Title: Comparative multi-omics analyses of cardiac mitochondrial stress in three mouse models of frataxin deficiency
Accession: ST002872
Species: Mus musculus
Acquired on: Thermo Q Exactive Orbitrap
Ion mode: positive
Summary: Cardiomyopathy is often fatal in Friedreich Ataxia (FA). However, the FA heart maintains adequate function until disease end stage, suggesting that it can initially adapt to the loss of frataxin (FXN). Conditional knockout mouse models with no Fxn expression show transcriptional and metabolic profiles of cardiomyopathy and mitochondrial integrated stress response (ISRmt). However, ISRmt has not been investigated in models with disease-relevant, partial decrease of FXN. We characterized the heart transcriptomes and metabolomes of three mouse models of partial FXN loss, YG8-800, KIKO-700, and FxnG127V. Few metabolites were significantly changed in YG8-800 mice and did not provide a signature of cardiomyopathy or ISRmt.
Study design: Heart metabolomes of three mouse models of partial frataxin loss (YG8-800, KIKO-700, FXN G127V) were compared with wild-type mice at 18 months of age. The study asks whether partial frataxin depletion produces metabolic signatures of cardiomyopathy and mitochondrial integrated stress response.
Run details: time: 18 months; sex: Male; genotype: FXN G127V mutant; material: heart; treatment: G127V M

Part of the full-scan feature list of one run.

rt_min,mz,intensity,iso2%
5.62,252.108,1.9e5,-
5.62,176.139,1.6e5,-
5.62,298.186,1.5e5,-
5.62,275.110,1.1e5,-
5.64,270.155,9.1e4,-
5.64,192.102,4.5e4,-
5.66,114.062,9.2e4,-
5.66,253.128,5.7e4,-
5.73,152.022,1.1e5,-
5.73,114.062,1.0e5,-
5.73,173.123,5.2e4,-
5.73,274.165,5.1e4,-
5.73,188.128,4.7e4,-
5.73,170.118,4.4e4,-
5.73,326.207,4.2e4,-
5.73,181.105,3.3e4,-
5.75,102.034,3.0e4,-
5.77,228.122,4.2e4,-
5.77,207.018,2.7e4,-
5.79,180.102,2.9e5,-
5.79,115.063,2.3e5,-
5.79,196.064,1.4e5,-
5.79,122.547,8.2e4,-
5.79,271.092,8.1e4,-
5.79,168.077,5.4e4,-
5.79,134.096,4.4e4,-
5.79,206.992,2.7e4,-
5.79,176.038,2.4e4,-
5.82,249.107,1.1e5,-
5.82,177.075,1.1e5,-
5.82,209.052,5.7e4,-
5.82,253.061,5.1e4,-
5.82,198.011,5.0e4,-
5.82,86.071,4.4e4,-
5.82,293.074,3.3e4,-
5.82,173.092,2.9e4,-
5.82,197.092,2.5e4,-
5.84,238.987,4.0e4,-
5.84,148.043,3.6e4,-
5.84,220.971,3.1e4,-
5.84,365.120,2.6e4,-
5.84,224.979,2.5e4,-
5.84,327.008,2.4e4,-
5.86,128.954,1.5e5,-
5.86,262.982,1.1e5,-
5.86,114.073,3.2e4,-
5.86,223.009,3.2e4,-
5.86,379.994,2.8e4,-
5.86,364.016,2.5e4,-
5.88,175.144,2.1e5,-
5.88,166.072,6.7e4,-
5.88,329.006,5.1e4,-
5.88,174.076,4.2e4,-
5.88,235.129,3.8e4,-
5.88,197.009,3.0e4,-
5.88,322.006,2.8e4,-
5.88,98.060,2.4e4,-
5.90,130.123,4.2e4,-
5.90,172.097,3.7e4,-
5.92,233.197,4.2e4,-
5.92,254.997,2.6e4,-
5.92,197.961,2.4e4,-
5.95,297.007,2.5e4,-
5.97,208.097,8.8e4,-
5.97,85.028,6.4e4,-
5.97,184.003,4.1e4,-
5.99,146.123,3.4e4,-
6.01,146.113,5.3e4,-
6.01,181.047,3.1e4,-
6.01,126.091,2.7e4,-
6.01,179.082,2.6e4,-
6.01,311.022,2.6e4,-
6.03,219.137,1.7e5,-
6.03,159.065,1.3e5,-
6.03,270.170,8.9e4,-
6.03,85.028,7.4e4,-
6.03,196.108,6.1e4,-
6.03,256.094,2.5e4,-
6.05,87.044,6.2e4,-
6.05,170.096,5.8e4,-
6.05,186.099,5.2e4,-
6.05,193.002,4.5e4,-
6.05,208.081,3.6e4,-
6.07,289.041,1.7e5,-
6.07,325.017,1.2e5,-
6.07,406.053,5.8e4,-
6.07,390.076,5.6e4,-
6.07,587.114,5.4e4,-
6.07,425.048,4.6e4,-
6.07,431.052,4.4e4,-
6.07,568.120,4.4e4,-
6.07,342.239,3.6e4,-
6.07,188.035,3.5e4,-
6.07,118.065,3.0e4,-
6.07,70.064,2.7e4,-
6.07,290.099,2.6e4,-
6.07,364.043,2.5e4,-
6.10,384.071,2.5e5,-
6.10,368.094,1.3e5,-
6.10,387.046,6.9e4,-
